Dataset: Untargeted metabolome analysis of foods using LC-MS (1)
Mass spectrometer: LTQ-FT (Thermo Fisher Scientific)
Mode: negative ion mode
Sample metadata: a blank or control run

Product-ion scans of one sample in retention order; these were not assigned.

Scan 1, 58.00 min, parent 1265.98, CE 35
m/z: 432.53; 993.18; 1006.07; 1105.94; 1205.19; 1221.48
RelativeIntensity: 55; 43; 144; 999; 121; 205

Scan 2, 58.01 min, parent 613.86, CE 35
m/z: 367.22; 455.98; 485.16; 517.15; 518.35; 520.75; 537.58; 541.97; 554.44; 555.93; 565.83; 567.07; 567.79; 569.33; 571.01; 577.23; 578.26; 586.20; 594.13; 595.14; 596.10; 599.08
RelativeIntensity: 362; 591; 260; 262; 953; 423; 280; 373; 343; 157; 999; 346; 318; 254; 333; 939; 435; 314; 270; 664; 721; 424

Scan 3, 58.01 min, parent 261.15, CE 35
m/z: 243.13; 245.21
RelativeIntensity: 999; 29

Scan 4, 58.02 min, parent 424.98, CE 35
m/z: 140.08; 179.15; 191.01; 289.12; 311.05; 320.44; 339.32; 347.40; 352.18; 353.05; 364.08; 377.82; 378.78; 379.75; 380.90; 388.21; 389.10; 394.26; 406.52; 407.26; 415.87; 424.90
RelativeIntensity: 77; 88; 72; 134; 182; 102; 113; 208; 334; 126; 77; 124; 278; 333; 520; 361; 115; 77; 442; 999; 241; 169

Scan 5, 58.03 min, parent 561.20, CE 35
m/z: 313.07; 406.01; 416.90; 444.41; 462.08; 476.90; 482.76; 490.21; 498.41; 510.60; 515.07; 515.96; 516.99; 525.10; 526.28; 529.14; 542.26; 542.99; 544.83; 551.32; 552.11; 560.89
RelativeIntensity: 104; 95; 208; 253; 219; 173; 87; 299; 171; 486; 999; 217; 96; 169; 133; 183; 293; 924; 94; 381; 274; 99

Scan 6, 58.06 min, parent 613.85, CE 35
m/z: 337.03; 350.96; 353.20; 397.01; 397.65; 448.14; 489.78; 499.81; 518.05; 526.21; 532.30; 545.67; 561.16; 567.23; 568.07; 569.22; 570.06; 580.19; 585.82; 595.34; 597.08; 604.48
RelativeIntensity: 83; 111; 100; 95; 78; 164; 129; 113; 83; 190; 189; 304; 88; 359; 295; 96; 103; 129; 113; 999; 239; 246

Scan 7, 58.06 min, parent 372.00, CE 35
m/z: 258.92; 273.10; 310.29; 325.36; 326.06; 334.20; 336.11; 340.25; 353.22; 354.46; 355.43
RelativeIntensity: 24; 24; 21; 23; 27; 27; 999; 21; 367; 142; 34

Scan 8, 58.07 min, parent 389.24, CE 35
m/z: 185.23; 199.42; 205.02; 231.42; 233.19; 247.34; 249.04; 286.03; 289.23; 292.99; 301.28; 311.12; 329.35; 331.18; 343.08; 345.38; 351.26; 353.08; 354.16; 360.83; 371.16; 373.16
RelativeIntensity: 26; 25; 36; 53; 54; 96; 97; 30; 110; 104; 40; 128; 25; 138; 347; 91; 27; 583; 119; 68; 999; 43

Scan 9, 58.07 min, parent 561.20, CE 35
m/z: 206.24; 373.35; 398.29; 424.96; 440.91; 447.01; 479.47; 498.04; 502.09; 503.92; 514.37; 515.14; 516.92; 520.59; 525.21; 526.07; 543.19; 544.32; 545.34; 546.48; 552.16; 560.89
RelativeIntensity: 179; 281; 203; 251; 294; 188; 176; 182; 263; 284; 465; 999; 147; 174; 647; 237; 817; 371; 627; 164; 646; 219

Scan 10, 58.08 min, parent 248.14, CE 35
m/z: 229.12; 230.13
RelativeIntensity: 65; 999

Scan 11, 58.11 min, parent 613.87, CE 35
m/z: 303.50; 378.28; 379.19; 401.56; 465.96; 499.40; 529.21; 538.39; 546.16; 548.63; 562.16; 566.88; 567.88; 569.34; 576.71; 578.93; 590.95; 595.03; 595.94; 603.71; 604.56; 613.76
RelativeIntensity: 94; 165; 160; 98; 74; 371; 80; 150; 280; 90; 168; 264; 505; 505; 126; 232; 304; 90; 999; 335; 653; 280

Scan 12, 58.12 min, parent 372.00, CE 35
m/z: 257.27; 309.34; 310.14; 311.31; 325.52; 327.19; 327.98; 334.27; 336.00; 343.96; 353.23; 354.30; 355.20
RelativeIntensity: 23; 26; 28; 33; 37; 49; 41; 25; 999; 23; 460; 78; 30

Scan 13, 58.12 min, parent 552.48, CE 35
m/z: 202.77; 221.88; 269.07; 276.11; 346.14; 354.17; 453.31; 456.38; 467.16; 496.22; 503.47; 505.92; 506.94; 508.26; 509.04; 514.24; 516.19; 519.48; 534.20; 535.23; 542.81; 543.42
RelativeIntensity: 114; 154; 114; 184; 216; 106; 144; 523; 115; 174; 210; 432; 724; 145; 433; 561; 999; 354; 359; 372; 273; 195

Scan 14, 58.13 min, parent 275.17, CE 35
m/z: 257.17; 259.15
RelativeIntensity: 999; 54

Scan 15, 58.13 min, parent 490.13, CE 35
m/z: 364.44; 396.28; 429.97; 445.50; 454.31; 455.12; 456.24; 457.35; 474.87
RelativeIntensity: 154; 135; 79; 878; 774; 187; 999; 246; 215

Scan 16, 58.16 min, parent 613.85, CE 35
m/z: 259.44; 343.32; 443.32; 476.02; 481.20; 525.38; 537.45; 550.18; 556.59; 567.31; 568.21; 569.53; 570.39; 572.00; 578.34; 582.88; 590.64; 592.00; 593.50; 595.24; 595.93; 596.65
RelativeIntensity: 223; 95; 211; 484; 176; 999; 320; 256; 219; 529; 334; 356; 243; 179; 851; 94; 454; 475; 102; 168; 380; 147

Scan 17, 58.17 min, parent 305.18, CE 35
m/z: 108.83; 174.88; 209.05; 227.28; 232.53; 243.27; 258.90; 261.07; 269.31; 287.21
RelativeIntensity: 37; 47; 238; 155; 40; 63; 36; 94; 155; 999

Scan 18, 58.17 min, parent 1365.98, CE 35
m/z: 1205.95
RelativeIntensity: 999

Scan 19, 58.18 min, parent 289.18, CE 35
m/z: 227.23; 245.41; 271.22; 273.32
RelativeIntensity: 25; 30; 999; 64

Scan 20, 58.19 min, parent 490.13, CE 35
m/z: 330.76; 359.92; 416.06; 425.27; 443.30; 444.34; 445.39; 452.23; 453.41; 454.20; 455.17; 460.03; 462.21; 471.69; 473.11
RelativeIntensity: 39; 21; 45; 22; 20; 147; 22; 22; 23; 999; 86; 25; 41; 125; 49

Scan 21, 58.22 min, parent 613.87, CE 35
m/z: 221.19; 269.54; 384.29; 417.21; 429.23; 485.27; 496.13; 503.37; 505.29; 522.45; 523.88; 545.94; 552.99; 559.84; 562.10; 567.19; 567.91; 577.34; 578.01; 582.92; 595.16; 596.12
RelativeIntensity: 208; 217; 226; 346; 203; 370; 406; 332; 444; 342; 413; 485; 271; 268; 342; 999; 251; 186; 866; 293; 826; 723

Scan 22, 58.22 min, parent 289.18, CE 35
m/z: 229.08; 245.19; 271.28; 273.11
RelativeIntensity: 22; 34; 999; 23

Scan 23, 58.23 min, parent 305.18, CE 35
m/z: 167.30; 174.89; 209.06; 209.93; 227.14; 243.25; 245.11; 259.19; 261.04; 269.17; 271.10; 286.46; 287.20; 288.08
RelativeIntensity: 26; 81; 168; 29; 109; 76; 34; 65; 50; 111; 23; 97; 999; 29

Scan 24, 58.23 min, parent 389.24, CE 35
m/z: 151.04; 162.71; 187.19; 233.24; 252.95; 258.95; 281.17; 283.12; 285.18; 293.03; 301.48; 309.41; 321.07; 343.13; 345.16; 351.27; 353.33; 354.24; 357.07; 371.21; 375.04; 380.62
RelativeIntensity: 39; 73; 50; 73; 90; 32; 32; 46; 48; 64; 44; 35; 82; 190; 199; 109; 522; 31; 66; 999; 53; 117

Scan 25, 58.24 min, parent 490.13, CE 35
m/z: 388.12; 400.29; 405.81; 422.27; 443.39; 444.31; 452.43; 454.23; 462.45; 467.84; 472.10; 473.09; 474.76; 481.62; 487.06
RelativeIntensity: 25; 60; 42; 28; 80; 26; 22; 999; 123; 22; 209; 70; 39; 27; 25

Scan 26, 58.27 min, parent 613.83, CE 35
m/z: 251.34; 255.09; 269.26; 343.37; 357.25; 406.22; 473.68; 497.67; 499.25; 517.15; 529.63; 542.47; 552.94; 554.14; 567.52; 569.11; 578.39; 590.42; 595.87; 598.08; 604.41; 605.66
RelativeIntensity: 118; 132; 85; 60; 149; 88; 63; 90; 80; 96; 99; 301; 88; 127; 388; 60; 235; 77; 999; 100; 152; 58

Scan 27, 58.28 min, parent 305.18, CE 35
m/z: 175.04; 209.03; 225.19; 227.06; 243.22; 248.20; 259.10; 261.05; 269.19; 287.19
RelativeIntensity: 52; 115; 22; 80; 87; 21; 30; 41; 61; 999

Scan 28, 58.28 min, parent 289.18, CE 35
m/z: 245.01; 253.12; 271.18
RelativeIntensity: 29; 31; 999

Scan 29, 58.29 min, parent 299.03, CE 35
m/z: 139.04; 209.14; 237.19; 262.94; 263.93; 280.11; 281.21; 283.07
RelativeIntensity: 21; 31; 22; 31; 27; 55; 217; 999

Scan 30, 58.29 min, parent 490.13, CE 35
m/z: 360.38; 418.37; 426.27; 428.29; 443.85; 446.03; 452.24; 454.14; 455.06; 462.51; 471.67; 472.37; 474.98; 489.87
RelativeIntensity: 41; 21; 23; 26; 131; 40; 56; 999; 62; 45; 273; 130; 23; 21
